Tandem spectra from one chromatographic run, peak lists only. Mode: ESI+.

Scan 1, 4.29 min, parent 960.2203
325.1982 49, 339.1843 612, 340.1866 171, 341.1977 575, 342.2008 173, 343.2110 113, 357.1949 108, 491.9077 36, 622.0244 65, 644.0102 1000, 645.0145 115, 646.0117 64

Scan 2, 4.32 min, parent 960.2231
158.9451 65, 323.1861 47, 325.2057 32, 337.1714 31, 339.1816 766, 340.1852 144, 341.1994 584, 342.1997 68, 343.2106 120, 357.1975 83, 643.0443 32, 644.0121 1000, 645.0120 125

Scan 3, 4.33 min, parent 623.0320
289.9303 55, 290.9140 46, 291.9254 43, 331.9433 90, 351.9513 81, 393.9644 198, 395.9597 45, 413.9698 115, 415.9660 125, 455.9823 164, 457.9791 65, 475.9885 187, 477.9853 337, 540.0035 888, 541.0081 91, 558.0153 289, 623.0315 1000

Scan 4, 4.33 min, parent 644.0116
264.2503 70, 324.1979 66, 325.2014 374, 326.2113 132, 327.2177 1000, 328.2237 221, 329.2185 108, 339.1805 215, 341.1995 417, 343.2148 98, 344.2184 80, 432.8953 55, 518.4851 62, 520.5016 87, 540.9949 59, 602.0233 136, 622.0425 72, 644.0109 646

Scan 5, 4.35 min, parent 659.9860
327.2207 100, 339.1853 244, 340.1834 74, 341.1534 70, 341.1988 1000, 342.2014 170, 343.2110 290, 344.2161 71, 345.1890 56, 345.2345 202, 355.2108 135, 356.2214 97, 357.1983 64, 359.2492 62, 362.2290 54, 602.0479 71, 622.0364 60

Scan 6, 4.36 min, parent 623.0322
289.9291 49, 290.9154 37, 329.9478 39, 331.9423 92, 351.9499 83, 353.9463 38, 393.9626 199, 413.9693 104, 415.9658 98, 455.9814 166, 457.9790 48, 475.9891 185, 477.9855 330, 478.9834 46, 540.0039 864, 541.0070 96, 558.0154 269, 623.0327 1000

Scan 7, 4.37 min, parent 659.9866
82.9113 54, 90.9442 50, 339.1863 104, 340.1846 89, 341.1986 1000, 342.2001 371, 343.1741 47, 343.2108 317, 344.2272 55, 355.2135 115, 356.2220 57, 357.1957 72, 373.9054 52, 498.8683 52, 602.0224 83, 622.0415 62

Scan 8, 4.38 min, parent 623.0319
289.9298 54, 291.9258 38, 331.9427 93, 333.9394 38, 351.9509 85, 353.9467 39, 393.9633 192, 395.9583 39, 413.9706 120, 415.9656 108, 455.9822 161, 457.9787 52, 475.9899 200, 477.9856 344, 540.0042 853, 541.0081 113, 558.0149 282, 623.0315 1000

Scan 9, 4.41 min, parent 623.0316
269.9210 39, 289.9292 57, 331.9433 102, 351.9505 70, 393.9622 173, 413.9706 103, 415.9651 105, 455.9834 156, 457.9789 43, 475.9888 178, 477.9845 293, 478.9843 36, 540.0040 821, 541.0081 88, 558.0145 267, 623.0320 1000

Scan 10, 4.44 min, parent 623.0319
289.9307 49, 331.9440 72, 351.9506 52, 393.9630 142, 413.9706 99, 415.9669 99, 455.9830 130, 457.9792 49, 475.9909 142, 477.9854 283, 540.0045 720, 541.0063 87, 558.0150 228, 623.0320 1000

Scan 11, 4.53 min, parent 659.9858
98.0321 52, 250.9387 47, 325.1990 74, 327.2166 42, 339.1837 171, 340.1855 77, 341.1973 1000, 342.2031 206, 343.1755 71, 343.2148 208, 344.2240 156, 345.1490 48, 345.2263 71, 355.1763 55, 355.2125 65, 359.2057 72, 394.8888 45, 454.8423 60

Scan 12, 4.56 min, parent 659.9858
325.1987 47, 327.0611 55, 339.1837 232, 341.2000 1000, 342.2024 164, 343.1836 76, 343.2135 307, 345.2264 86, 355.2231 78, 357.1942 80, 359.1738 63, 359.2080 60, 522.8323 50, 602.0236 106

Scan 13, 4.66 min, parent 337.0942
79.0199 87, 95.0535 80, 101.0289 78, 102.0574 62, 107.0543 57, 112.9627 103, 121.0361 61, 133.0385 67, 135.0910 90, 144.0639 63, 149.0770 72, 171.0974 63, 180.9153 61, 193.1017 77, 240.9270 85, 247.1100 85, 250.8710 58, 337.0916 1000

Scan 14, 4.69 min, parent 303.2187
81.0352 425, 93.0365 418, 95.0174 343, 105.0381 396, 107.0561 773, 109.0351 372, 119.0564 727, 121.0724 481, 133.0746 569, 145.0769 639, 149.0698 599, 157.0780 381, 159.0939 806, 161.1082 385, 163.0883 1000, 173.1094 576, 175.0887 531, 197.1107 345

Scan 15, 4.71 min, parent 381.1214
105.0390 33, 114.8915 31, 173.1093 27, 187.0866 26, 188.8973 35, 206.9112 38, 226.9390 28, 244.1069 27, 274.8897 27, 339.1820 157, 340.1872 30, 341.1981 51, 357.1887 54, 381.1237 1000

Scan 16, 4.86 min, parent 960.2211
325.2151 49, 339.1838 494, 340.1821 100, 341.1987 362, 342.2093 33, 343.2175 37, 357.1940 113, 417.2181 32, 596.0180 31, 622.0295 34, 644.0115 1000, 645.0165 148, 646.0245 36

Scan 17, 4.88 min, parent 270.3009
58.9237 14, 81.0357 18, 84.9240 31, 107.0580 23, 119.0543 20, 132.9027 22, 135.0535 19, 135.0916 16, 149.0706 16, 160.9007 38, 169.0805 14, 184.1862 17, 186.2006 260, 187.2031 31, 226.2351 25, 270.3009 1000

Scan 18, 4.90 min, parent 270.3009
83.0525 7, 95.0505 7, 102.0966 36, 105.0379 6, 112.8909 6, 118.8949 6, 123.0510 8, 131.0556 8, 136.8936 6, 171.0927 14, 175.0920 5, 183.0940 5, 184.1860 32, 186.2011 330, 187.2044 34, 226.2303 5, 270.3007 1000

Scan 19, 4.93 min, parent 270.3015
80.9140 5, 93.0371 9, 102.0966 32, 105.0385 7, 106.0404 5, 119.0582 6, 121.0710 6, 123.0522 6, 143.0598 5, 145.0725 7, 157.0777 9, 158.9025 6, 173.1073 5, 184.1842 21, 186.2001 312, 187.2042 45, 214.9001 6, 270.3007 1000

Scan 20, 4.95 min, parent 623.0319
269.9213 39, 289.9307 63, 331.9436 94, 351.9516 70, 353.9446 38, 373.9555 37, 393.9637 195, 413.9701 112, 415.9661 126, 455.9822 164, 457.9770 52, 475.9890 172, 477.9846 319, 478.9846 41, 540.0038 819, 541.0064 87, 558.0144 272, 623.0310 1000

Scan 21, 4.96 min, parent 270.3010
84.9274 32, 85.0676 11, 95.0521 11, 102.0967 32, 105.0398 18, 114.0985 11, 121.0725 14, 123.0881 10, 130.9762 13, 133.0751 9, 157.0761 10, 159.0582 10, 184.1830 20, 186.2004 347, 187.1248 9, 187.2026 53, 226.2412 11, 270.3014 1000

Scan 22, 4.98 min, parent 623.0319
289.9301 46, 290.9137 38, 331.9431 97, 351.9493 66, 353.9440 35, 393.9629 186, 413.9699 111, 415.9664 108, 455.9830 160, 457.9787 55, 475.9888 182, 477.9846 298, 478.9826 36, 540.0038 823, 541.0077 94, 558.0148 282, 623.0319 1000

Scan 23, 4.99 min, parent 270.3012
84.9254 16, 102.0963 30, 109.0694 22, 158.1653 32, 171.1006 14, 172.9309 15, 173.1102 18, 178.9129 12, 184.1831 33, 185.1107 19, 186.2006 342, 186.9679 13, 187.2047 60, 193.0186 15, 201.1457 16, 206.9135 16, 226.2317 14, 270.3011 1000

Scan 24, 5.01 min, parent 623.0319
289.9294 57, 331.9428 91, 351.9503 73, 373.9559 42, 393.9633 188, 395.9608 41, 413.9706 125, 415.9655 130, 455.9821 166, 457.9792 57, 475.9908 192, 477.9855 319, 478.9846 38, 540.0037 877, 541.0054 108, 558.0154 272, 559.0164 39, 623.0325 1000

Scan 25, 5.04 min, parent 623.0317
269.9226 46, 289.9307 60, 311.9342 38, 331.9424 98, 351.9510 74, 373.9541 37, 393.9625 195, 413.9705 127, 415.9647 103, 455.9827 178, 457.9797 55, 475.9894 173, 477.9851 320, 478.9846 37, 540.0035 904, 541.0072 96, 558.0146 289, 623.0317 1000

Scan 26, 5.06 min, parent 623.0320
269.9222 43, 287.9337 38, 289.9302 66, 331.9429 97, 351.9494 81, 353.9461 42, 373.9560 43, 393.9637 201, 413.9695 117, 415.9657 131, 455.9817 169, 457.9791 57, 475.9888 177, 477.9849 330, 540.0034 832, 541.0068 116, 558.0155 294, 623.0319 1000

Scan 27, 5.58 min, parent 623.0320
269.9218 48, 289.9314 61, 290.9142 48, 331.9445 90, 351.9510 81, 353.9453 43, 393.9637 207, 413.9702 129, 415.9648 124, 455.9829 181, 457.9801 57, 475.9894 186, 477.9853 344, 478.9835 41, 540.0035 852, 541.0067 90, 558.0153 298, 623.0318 1000

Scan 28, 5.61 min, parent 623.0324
289.9297 60, 290.9136 37, 291.9267 40, 331.9424 109, 351.9515 66, 353.9461 38, 393.9628 207, 413.9710 117, 415.9650 122, 455.9832 163, 457.9806 59, 475.9890 192, 477.9848 317, 478.9823 46, 540.0037 898, 541.0067 98, 558.0153 282, 623.0319 1000

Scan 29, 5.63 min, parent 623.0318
289.9298 54, 331.9426 91, 351.9508 82, 353.9445 47, 393.9624 203, 395.9579 36, 413.9695 136, 415.9654 115, 455.9819 175, 457.9781 58, 475.9898 199, 477.9846 323, 478.9850 39, 540.0037 824, 541.0063 101, 558.0148 293, 559.0171 37, 623.0316 1000

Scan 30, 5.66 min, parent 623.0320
269.9210 37, 289.9305 47, 331.9436 94, 333.9399 36, 351.9487 68, 393.9636 174, 395.9615 38, 413.9704 112, 415.9650 106, 455.9826 158, 457.9782 43, 475.9884 189, 477.9849 325, 540.0038 814, 541.0073 91, 558.0146 260, 623.0320 1000

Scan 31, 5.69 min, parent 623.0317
289.9304 53, 290.9138 35, 331.9433 92, 351.9507 67, 393.9637 137, 413.9695 108, 415.9651 98, 455.9821 154, 457.9784 48, 475.9894 161, 477.9846 298, 540.0038 778, 541.0057 96, 558.0142 255, 623.0316 1000

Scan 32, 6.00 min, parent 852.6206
85.0686 64, 99.0841 65, 109.0713 80, 184.0553 66, 236.9119 66, 327.2221 60, 339.1836 61, 415.3104 56, 426.2997 72, 558.0876 62, 634.7399 57, 667.6068 1000, 668.6043 502, 669.6122 157

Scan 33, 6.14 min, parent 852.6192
127.1218 93, 141.1387 79, 184.0514 105, 197.2061 57, 308.0484 52, 325.1995 72, 339.1849 71, 341.2804 73, 404.1694 62, 428.3062 143, 430.3216 63, 622.0292 63, 667.6047 1000, 668.6069 474, 669.6063 94

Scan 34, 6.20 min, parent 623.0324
287.9354 38, 289.9305 56, 331.9436 101, 333.9406 42, 351.9507 71, 353.9465 42, 393.9632 167, 413.9699 112, 415.9652 111, 455.9823 151, 457.9809 44, 475.9897 191, 477.9849 353, 478.9818 40, 540.0042 825, 541.0067 101, 558.0152 266, 623.0320 1000

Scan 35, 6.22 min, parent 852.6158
113.1029 115, 141.1378 90, 253.2723 52, 326.2094 65, 339.1785 59, 428.3179 92, 518.8336 55, 578.8010 55, 666.5982 53, 667.6024 1000, 668.6099 443, 669.6180 189, 670.6057 52, 850.7191 59

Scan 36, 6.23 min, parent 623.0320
269.9230 43, 289.9288 40, 331.9422 85, 351.9514 74, 393.9637 190, 395.9603 38, 413.9702 122, 415.9653 109, 455.9826 161, 457.9773 43, 475.9890 185, 477.9858 334, 478.9854 37, 540.0040 841, 541.0070 88, 558.0151 273, 559.0178 36, 623.0322 1000

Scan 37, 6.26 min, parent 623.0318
269.9224 38, 287.9331 37, 289.9294 49, 331.9431 81, 351.9502 68, 393.9631 188, 413.9698 108, 415.9673 120, 455.9834 158, 457.9789 48, 475.9893 166, 477.9856 317, 478.9863 45, 540.0033 833, 541.0062 94, 558.0159 275, 559.0204 38, 623.0323 1000

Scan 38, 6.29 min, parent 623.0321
287.9341 36, 289.9292 56, 291.9251 38, 331.9428 98, 351.9496 66, 373.9553 43, 393.9630 173, 395.9590 37, 413.9706 115, 415.9656 113, 455.9817 163, 457.9778 54, 475.9884 175, 477.9846 304, 540.0034 764, 541.0056 84, 558.0151 276, 623.0312 1000

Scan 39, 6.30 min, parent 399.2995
115.9344 92, 130.9782 39, 191.0079 36, 194.9161 30, 339.1811 67, 341.1877 44, 393.9611 45, 397.2801 32, 399.3011 1000

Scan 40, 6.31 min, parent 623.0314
269.9219 36, 289.9303 51, 331.9429 86, 351.9504 71, 353.9482 37, 393.9632 167, 395.9582 35, 413.9710 118, 415.9668 106, 455.9835 146, 457.9786 51, 475.9888 166, 477.9846 277, 540.0036 787, 541.0055 87, 558.0156 259, 623.0312 1000

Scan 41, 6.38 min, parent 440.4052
145.0760 193, 149.9651 168, 188.8978 216, 198.9223 208, 210.9460 193, 236.9086 249, 283.2474 1000, 284.2541 219, 340.3165 673, 341.3139 214, 358.1523 176, 387.9953 181, 440.4029 653

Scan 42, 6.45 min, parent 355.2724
90.9447 52, 127.0541 35, 148.0636 39, 179.0822 34, 188.9005 32, 194.0362 32, 206.9091 42, 341.1688 37, 355.2708 1000

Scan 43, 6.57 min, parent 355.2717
230.1283 38, 242.9320 31, 353.1873 24, 355.2722 1000

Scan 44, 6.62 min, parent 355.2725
159.0918 30, 171.0931 33, 185.0513 31, 230.1225 35, 250.9208 36, 353.1591 45, 355.2722 1000

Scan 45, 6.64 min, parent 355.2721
178.9342 51, 188.8945 51, 220.9187 84, 230.1210 56, 355.2729 1000

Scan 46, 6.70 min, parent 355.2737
90.9433 61, 185.0356 43, 220.9137 47, 230.1162 46, 288.9110 42, 316.8975 38, 355.2722 1000

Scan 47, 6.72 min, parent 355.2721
81.0374 30, 318.8632 21, 353.3568 26, 355.2719 1000

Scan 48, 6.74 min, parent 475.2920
174.9953 73, 251.0310 981, 252.0357 99, 307.0971 1000, 308.1013 231, 309.0982 87, 358.9554 52, 363.1626 926, 364.1633 211, 365.1686 82

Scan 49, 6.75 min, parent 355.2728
90.9448 69, 163.0511 47, 203.0391 36, 355.2723 1000

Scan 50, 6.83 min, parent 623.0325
269.9221 49, 289.9300 78, 331.9426 110, 351.9511 76, 353.9459 45, 393.9634 213, 395.9594 53, 413.9699 147, 415.9652 139, 455.9824 181, 457.9794 67, 475.9890 198, 477.9850 393, 478.9838 49, 540.0035 922, 541.0052 102, 558.0143 295, 623.0320 1000

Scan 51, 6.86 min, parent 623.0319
289.9312 66, 290.9136 48, 331.9429 123, 351.9516 71, 373.9568 41, 393.9626 199, 395.9593 45, 413.9711 130, 415.9659 120, 455.9823 170, 457.9792 65, 475.9892 210, 477.9849 331, 478.9846 40, 540.0037 935, 541.0043 108, 558.0145 301, 623.0308 1000

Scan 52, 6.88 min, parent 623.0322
289.9298 57, 331.9429 92, 351.9511 80, 353.9459 37, 373.9565 40, 393.9623 186, 413.9700 133, 415.9675 97, 455.9813 160, 457.9793 42, 475.9893 193, 477.9851 302, 540.0035 800, 541.0080 83, 558.0151 257, 623.0320 1000

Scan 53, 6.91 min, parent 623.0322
289.9312 68, 290.9147 43, 331.9431 99, 351.9503 68, 353.9481 40, 373.9563 43, 393.9634 202, 413.9700 128, 415.9659 119, 455.9826 188, 457.9800 71, 475.9899 178, 477.9855 333, 478.9830 40, 540.0042 889, 541.0072 108, 558.0150 290, 623.0322 1000

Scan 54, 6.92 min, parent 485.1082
128.9276 34, 194.9084 25, 463.7950 21, 485.1083 1000

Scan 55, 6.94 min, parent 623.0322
125.9637 46, 289.9294 59, 331.9418 101, 351.9503 76, 353.9456 42, 393.9635 190, 395.9592 46, 413.9703 131, 415.9657 120, 455.9814 181, 457.9784 54, 475.9887 178, 477.9854 332, 478.9822 46, 540.0032 849, 541.0059 95, 558.0150 304, 623.0319 1000

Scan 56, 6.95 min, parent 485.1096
136.9024 51, 181.9713 61, 184.0513 68, 196.9568 51, 264.2534 51, 302.8750 47, 357.1622 69, 373.1586 72, 485.1097 1000

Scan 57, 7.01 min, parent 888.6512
104.0767 467, 184.0537 377, 264.2533 78, 280.2486 92, 350.0292 89, 368.0395 173, 397.2304 107, 482.3588 211, 502.4944 126, 503.4991 79, 510.3901 111, 511.3882 109, 518.4947 118, 520.5043 614, 521.5027 178, 803.5248 82, 804.5414 77, 888.6466 1000

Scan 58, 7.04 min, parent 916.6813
104.0769 630, 184.0510 171, 226.9349 47, 340.2807 54, 368.0427 73, 510.3890 644, 511.3905 205, 521.2542 47, 522.6476 47, 547.5327 68, 548.5406 170, 549.5425 95, 572.3420 99, 898.6750 66, 899.6608 60, 913.5375 47, 914.6393 77, 916.6852 1000

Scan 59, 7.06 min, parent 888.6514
104.0761 494, 184.0528 391, 368.0464 180, 397.2390 139, 482.3564 480, 483.3618 178, 500.4742 104, 502.4963 316, 503.4959 132, 510.3962 223, 511.3918 117, 518.4972 110, 520.5031 588, 521.5120 325, 803.5259 98, 870.6439 209, 871.6473 102, 888.6543 1000

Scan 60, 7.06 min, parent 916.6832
86.0641 93, 104.0760 469, 184.0519 243, 185.0564 55, 226.9316 106, 325.2018 84, 368.0369 47, 423.2222 44, 510.3906 662, 511.3979 215, 530.5324 56, 548.5295 172, 572.3585 47, 644.0110 47, 898.6899 127, 899.6808 59, 914.6489 55, 916.6859 1000

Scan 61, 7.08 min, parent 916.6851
104.0757 364, 173.9702 56, 184.0502 197, 226.9330 120, 339.1740 77, 510.3883 734, 511.3890 273, 530.5333 60, 548.5391 271, 549.5477 85, 572.3441 82, 573.3526 77, 727.0008 71, 831.5421 58, 898.6615 95, 899.6602 81, 914.6329 93, 916.6812 1000

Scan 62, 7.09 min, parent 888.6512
104.0766 714, 105.0794 108, 184.0520 318, 368.0388 114, 397.2362 156, 482.3569 372, 500.4758 93, 502.4978 160, 510.3906 243, 511.3967 195, 518.4907 164, 520.5026 398, 521.5112 227, 544.3198 82, 572.3489 89, 870.6360 120, 886.6198 87, 888.6487 1000

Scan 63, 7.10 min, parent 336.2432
107.0546 13, 109.0721 15, 150.0675 14, 152.0826 63, 178.1028 11, 182.1016 12, 194.0616 16, 195.0690 64, 196.0730 16, 224.1105 1000, 225.1121 126, 226.1124 16, 336.2423 552

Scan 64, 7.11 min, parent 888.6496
104.0765 459, 184.0516 437, 185.0547 87, 368.0433 289, 397.2357 162, 482.3517 371, 483.3597 119, 502.4988 198, 510.3939 243, 518.4971 104, 519.4946 113, 520.5038 637, 521.5027 189, 522.5106 99, 572.3445 101, 587.5504 96, 804.5353 101, 888.6535 1000

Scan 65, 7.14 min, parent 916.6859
104.0770 316, 105.0785 56, 158.9397 67, 184.0502 194, 339.1766 42, 492.3729 50, 510.3902 459, 511.3914 149, 512.3848 50, 548.5324 83, 549.5339 54, 572.3500 137, 587.5452 43, 762.7670 36, 898.6793 109, 899.6883 35, 914.6368 54, 916.6839 1000

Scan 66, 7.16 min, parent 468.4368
102.0589 66, 123.0881 50, 194.9137 140, 262.9095 76, 311.2814 519, 312.2865 196, 328.3109 104, 329.3137 64, 368.3433 1000, 369.3476 231, 370.3462 47, 468.4377 423

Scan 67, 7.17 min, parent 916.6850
72.0449 61, 104.0763 397, 124.9729 49, 158.9371 42, 184.0524 234, 408.8664 44, 493.3918 43, 510.3923 628, 511.3956 192, 530.5416 66, 548.5334 173, 549.5385 52, 572.3476 88, 587.5478 46, 731.4913 48, 898.6801 82, 914.6440 68, 916.6857 1000

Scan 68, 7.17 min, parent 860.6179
104.0759 685, 128.9259 63, 158.9395 76, 184.0522 405, 342.2706 55, 404.9107 55, 408.3176 59, 465.3484 56, 482.3557 583, 483.3577 304, 490.7462 62, 544.3210 164, 842.6213 108, 843.6246 86, 860.6180 1000

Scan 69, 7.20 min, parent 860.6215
104.0756 300, 154.9863 51, 172.9973 52, 184.0501 227, 423.2147 46, 465.3486 45, 482.3581 649, 483.3734 126, 544.3120 82, 711.2411 46, 842.6068 84, 843.6099 63, 857.5736 44, 858.5422 48, 860.6204 1000

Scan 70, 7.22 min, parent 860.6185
104.0771 534, 117.0466 52, 184.0528 548, 186.0567 61, 200.9321 77, 226.9365 56, 339.1790 80, 482.3557 796, 483.3600 120, 512.8060 58, 527.9689 58, 544.3057 65, 842.6115 126, 860.6176 1000

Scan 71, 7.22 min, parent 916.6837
86.0626 44, 104.0764 529, 105.0803 44, 184.0539 227, 492.3805 51, 510.3900 560, 511.3879 235, 518.3632 42, 530.5345 47, 548.5453 91, 550.5574 53, 572.3445 70, 644.0121 49, 898.6696 134, 899.6862 59, 913.7240 55, 914.6251 75, 916.6827 1000

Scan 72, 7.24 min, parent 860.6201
99.0862 71, 104.0766 520, 184.0517 320, 264.9683 40, 482.3586 450, 483.3621 250, 545.3242 77, 842.6221 110, 844.6228 56, 858.6154 67, 860.6161 1000

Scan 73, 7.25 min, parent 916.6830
86.0614 56, 104.0768 427, 154.9859 61, 184.0522 196, 226.9362 66, 492.3946 42, 510.3878 651, 511.3911 228, 530.5329 69, 548.5332 89, 549.5385 62, 572.3446 71, 656.5631 42, 898.6487 90, 899.6191 40, 899.6785 84, 914.6509 76, 916.6796 1000

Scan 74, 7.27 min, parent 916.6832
104.0763 527, 158.9409 58, 184.0530 289, 216.9061 46, 226.9370 51, 350.0273 41, 492.3803 65, 510.3861 509, 511.3875 142, 512.3957 46, 536.3685 41, 548.5428 143, 550.5467 98, 572.3439 78, 573.3530 131, 898.6611 67, 914.6542 62, 916.6855 1000

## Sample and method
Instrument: maXis
Sample: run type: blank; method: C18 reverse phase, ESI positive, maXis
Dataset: Sarcophyton coral samples from Palau
Repository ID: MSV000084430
